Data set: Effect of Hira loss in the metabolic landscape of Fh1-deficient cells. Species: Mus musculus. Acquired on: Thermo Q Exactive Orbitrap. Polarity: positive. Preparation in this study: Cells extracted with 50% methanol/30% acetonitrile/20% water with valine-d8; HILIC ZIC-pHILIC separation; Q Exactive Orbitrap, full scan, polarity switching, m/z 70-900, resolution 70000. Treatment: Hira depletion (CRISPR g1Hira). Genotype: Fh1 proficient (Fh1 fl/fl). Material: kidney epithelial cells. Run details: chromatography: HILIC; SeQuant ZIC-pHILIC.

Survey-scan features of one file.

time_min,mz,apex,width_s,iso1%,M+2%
16.81,488.842,3.5e5,10,-,-
16.81,84.963,2.8e5,3,-,-
16.83,693.816,7.4e5,6,-,-
16.83,404.887,6.9e5,16,-,-
16.83,788.788,5.0e5,7,-,-
16.83,589.824,4.4e5,6,-,-
16.83,757.787,4.1e5,6,-,-
16.83,704.807,3.9e5,8,-,-
16.83,128.936,3.7e5,17,-,-
16.83,872.771,3.6e5,5,-,-
16.83,774.793,3.5e5,8,-,-
16.83,715.797,2.6e5,8,-,-
16.85,816.785,1.6e6,9,-,-
16.85,692.784,1.3e6,9,-,-
16.85,674.748,1.0e6,7,-,-
16.85,766.807,8.2e5,5,-,-
16.85,724.816,7.6e5,6,-,-
16.85,682.824,6.5e5,6,-,-
16.85,735.807,6.2e5,6,-,-
16.85,746.796,5.9e5,8,-,-
16.85,820.731,5.9e5,7,-,-
16.85,819.789,5.9e5,6,-,-
16.85,776.766,5.3e5,8,-,-
16.85,808.799,5.1e5,7,-,-
16.85,758.730,3.8e5,8,-,-
16.85,780.712,3.7e5,8,-,-
16.85,878.785,3.4e5,6,-,-
16.85,651.825,3.2e5,7,-,-
16.85,797.806,2.7e5,8,-,-
16.87,670.802,2.6e6,8,11,-
16.87,568.784,2.5e6,9,-,-
16.87,502.812,2.4e6,9,-,-
16.87,732.803,2.4e6,8,11,-
16.87,524.820,2.1e6,10,-,-
16.87,546.802,1.7e6,8,-,-
16.87,608.802,1.7e6,9,-,-
16.87,710.821,1.7e6,9,8,-
16.87,754.784,1.5e6,8,-,-
16.87,436.841,1.4e6,8,-,-
16.87,630.784,1.4e6,8,-,-
16.87,608.776,1.2e6,8,-,-
16.87,458.874,1.2e6,11,-,-
16.87,714.767,1.1e6,9,-,-
16.87,838.767,1.1e6,7,-,-
16.87,794.803,9.0e5,9,-,-
16.87,652.766,8.1e5,9,-,-
16.87,736.748,7.3e5,7,-,-
16.87,743.793,5.8e5,5,-,-
16.87,785.785,5.5e5,5,-,-
16.87,798.749,5.2e5,8,-,-
16.87,827.775,3.9e5,7,-,-
16.87,690.810,3.6e5,7,-,-
16.87,701.802,3.5e5,5,-,-
16.87,842.712,2.7e5,8,-,-
16.89,586.821,2.8e6,9,-,-
16.89,330.876,1.6e6,9,-,-
16.89,626.839,1.6e6,9,-,-
16.89,374.866,1.1e6,10,-,-
16.89,398.846,5.3e5,9,-,-
16.89,810.775,4.6e5,11,-,-
16.89,690.722,4.1e5,9,-,-
16.89,814.721,3.5e5,7,-,-
16.89,796.684,2.9e5,6,-,-
16.91,478.794,2.3e6,9,-,-
16.91,228.007,1.6e6,15,-,-
16.91,664.794,1.5e6,10,-,-
16.91,584.757,1.3e6,8,-,-
16.91,686.776,1.3e6,8,-,-
16.91,832.758,1.2e6,7,-,-
16.91,518.786,1.1e6,9,-,-
16.91,708.758,8.2e5,8,-,-
16.91,730.741,7.7e5,7,-,-
16.91,562.776,7.0e5,9,-,-
16.91,668.740,6.5e5,7,-,-
16.91,854.740,5.9e5,6,-,-
16.91,624.749,5.0e5,6,-,-
16.91,346.850,4.8e5,9,-,-
16.91,398.872,4.6e5,9,-,-
16.91,498.829,4.2e5,7,-,-
16.91,792.739,4.0e5,6,-,-
16.91,464.819,3.7e5,9,-,-
16.91,452.815,3.3e5,8,-,-
16.91,414.846,3.2e5,10,-,-
16.91,675.782,2.7e5,8,-,-
16.91,836.705,2.4e5,5,-,-
16.93,186.918,2.1e6,13,-,-
16.93,580.812,2.0e6,10,10,15
16.93,518.812,1.5e6,10,-,-
16.93,80.954,1.1e6,15,-,-
16.93,374.892,1.0e6,10,-,-
16.93,748.776,1.0e6,10,19,-
16.93,642.812,9.3e5,10,-,-
16.93,122.945,9.2e5,14,-,-
16.93,540.794,8.9e5,9,-,-
16.93,624.776,8.0e5,8,-,-
16.93,702.749,7.2e5,8,-,-
16.93,726.794,6.7e5,9,-,-
16.93,770.758,6.5e5,8,-,-
16.93,646.758,6.2e5,9,-,-
16.93,600.731,4.4e5,9,-,-
16.93,414.819,4.3e5,9,-,-
16.93,330.864,4.1e5,9,-,-
16.93,684.713,2.8e5,6,-,-
16.93,242.878,2.6e5,15,-,-
16.93,746.713,2.5e5,7,-,-
16.93,870.714,2.5e5,8,-,-
16.93,226.910,2.5e5,13,-,-
16.95,412.822,2.8e6,10,-,-
16.95,412.848,2.5e6,10,-,-
16.95,434.830,2.1e6,10,-,-
16.95,496.830,2.0e6,10,-,-
16.95,456.812,1.6e6,10,-,-
16.95,284.876,1.4e6,12,-,-
16.95,602.795,1.1e6,9,-,-
16.95,352.845,8.3e5,10,-,-
16.95,474.848,7.5e5,8,-,-
16.95,240.886,5.9e5,10,-,-
16.95,534.760,4.2e5,7,-,-
16.95,480.792,3.6e5,6,-,-
16.95,724.732,3.4e5,8,-,-
16.95,578.750,3.2e5,8,-,-
16.95,706.695,3.1e5,7,-,-
16.95,397.851,2.8e5,8,-,-
16.95,458.810,2.5e5,7,-,-
16.97,328.866,2.9e6,12,-,-
16.97,558.830,2.0e6,9,11,17
16.97,366.821,1.4e6,9,-,-
16.97,202.892,1.4e6,12,-,-
16.97,428.796,1.1e6,8,-,-
16.97,494.768,9.8e5,9,-,-
16.97,596.786,8.5e5,9,-,-
16.97,512.804,8.4e5,9,-,-
16.97,96.928,7.4e5,13,-,-
16.97,680.768,6.8e5,8,-,-
16.97,450.804,6.8e5,10,-,-
16.97,284.837,6.3e5,10,-,-
16.97,534.786,5.9e5,9,-,-
16.97,618.768,4.7e5,8,-,-
16.97,390.866,4.6e5,10,-,-
16.97,556.768,4.3e5,7,-,-
16.97,368.819,4.0e5,8,-,-
16.97,848.732,3.9e5,8,-,-
16.97,79.990,3.6e5,12,-,-
16.97,742.767,3.5e5,8,-,-
16.97,786.731,3.5e5,9,-,-
16.97,640.749,3.4e5,8,-,-
16.97,138.919,3.4e5,12,-,-
16.97,662.732,3.1e5,7,-,-
16.97,436.828,2.9e5,7,-,-
16.97,390.802,2.7e5,6,-,-
16.97,598.785,2.5e5,7,-,-
16.97,490.822,2.5e5,8,-,-
16.98,322.832,1.8e6,10,-,-
16.98,101.071,1.8e6,9,-,-
16.98,388.803,1.3e6,9,-,-
16.98,244.884,1.1e6,12,-,-
16.98,428.822,9.3e5,10,-,-
16.98,574.804,8.0e5,10,-,-
16.98,344.840,7.1e5,12,-,-
16.98,472.786,6.8e5,7,-,-
16.98,324.830,4.8e5,7,-,-
16.98,510.741,3.5e5,7,-,-
16.98,658.787,3.0e5,5,-,-
16.98,612.760,2.9e5,7,-,-
16.98,338.806,2.4e5,6,-,-
17.00,216.868,1.3e6,10,-,-
17.00,178.873,5.8e5,12,-,-
17.00,298.813,3.4e5,8,-,-
17.00,218.866,3.0e5,8,-,-
17.00,230.908,2.4e5,9,-,-
17.02,243.980,1.5e6,17,8,16
17.02,180.904,5.1e5,14,-,-
17.02,260.857,5.0e5,10,-,-
17.02,158.922,2.4e5,12,-,-
17.04,325.177,6.7e5,16,22,-
17.04,142.948,6.0e5,21,-,-
17.04,98.983,4.0e5,12,-,-
17.04,91.054,2.8e5,64,-,-
17.04,182.949,2.4e5,26,-,-
17.08,364.963,5.0e5,17,-,-
17.10,124.087,2.0e6,14,-,-
17.10,198.923,5.7e5,19,-,-
17.10,366.961,5.4e5,21,-,-
17.10,272.033,3.8e5,22,-,-
17.14,252.048,1.7e6,38,-,-
17.14,102.128,1.2e6,19,-,-
17.14,288.007,3.3e5,18,-,-
17.20,88.076,1.4e6,17,-,-
17.20,421.173,1.0e6,34,-,-
17.20,139.050,2.7e5,6,-,-
17.22,104.071,2.1e6,13,-,-
17.22,232.040,5.0e5,35,-,-
17.26,144.982,1.8e6,18,-,-
17.32,79.021,2.8e6,9,-,-
17.34,90.091,1.4e6,22,-,-
17.36,83.060,2.3e6,21,-,-
17.36,88.076,1.8e6,13,-,-
17.36,124.087,1.8e6,24,-,-
17.36,74.097,1.3e6,28,-,-
17.40,175.119,7.3e5,66,-,-
